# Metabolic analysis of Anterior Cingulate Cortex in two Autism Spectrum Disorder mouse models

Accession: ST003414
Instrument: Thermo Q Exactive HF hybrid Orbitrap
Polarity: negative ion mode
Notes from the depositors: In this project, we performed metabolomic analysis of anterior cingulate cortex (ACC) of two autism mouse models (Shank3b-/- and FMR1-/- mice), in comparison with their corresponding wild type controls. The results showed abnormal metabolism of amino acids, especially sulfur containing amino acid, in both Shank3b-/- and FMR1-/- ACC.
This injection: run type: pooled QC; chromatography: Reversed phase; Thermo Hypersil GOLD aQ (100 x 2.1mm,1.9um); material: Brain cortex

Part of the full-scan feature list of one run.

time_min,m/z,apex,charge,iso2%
15.16,413.2683,7.4e5,-,-
15.16,596.3582,4.6e5,-,-
15.16,432.2627,4.6e5,-,-
15.16,1091.4877,3.3e5,-,-
15.16,806.5468,3.1e5,-,-
15.17,431.1903,9.5e5,-,-
15.17,961.6286,7.1e5,1,-
15.17,120.0782,6.6e5,-,-
15.17,506.3263,6.4e5,-,-
15.17,818.5935,5.8e5,-,-
15.17,346.2477,4.2e5,-,-
15.17,866.5936,4.1e5,-,-
15.17,120.0808,3.5e5,-,-
15.17,840.5780,2.9e5,-,-
15.17,912.4915,1.5e5,-,-
15.19,562.3143,5.1e5,-,-
15.19,580.2378,5.0e5,-,-
15.19,502.2928,3.9e5,-,-
15.19,698.4257,3.2e5,-,-
15.19,433.2594,2.5e5,-,-
15.19,115.9434,2.2e5,-,-
15.19,704.3799,2.0e5,-,-
15.19,680.4164,1.7e5,-,-
15.19,432.1560,1.7e5,-,-
15.19,486.2584,1.5e5,-,-
15.19,645.4572,1.5e5,-,-
15.19,328.2374,1.4e5,-,-
15.19,690.5097,1.4e5,-,-
15.19,255.3073,1.2e5,-,-
15.21,712.4424,2.5e5,-,-
15.21,149.8309,2.4e5,-,-
15.21,370.2972,2.3e5,-,-
15.21,567.4759,2.0e5,-,-
15.21,465.3074,1.7e5,-,-
15.21,218.9586,1.6e5,-,-
15.22,347.2434,1.2e6,1,-
15.22,142.9254,1.2e6,-,-
15.22,749.5339,1.1e6,1,-
15.22,390.2692,7.2e5,1,-
15.22,488.2509,6.8e5,-,-
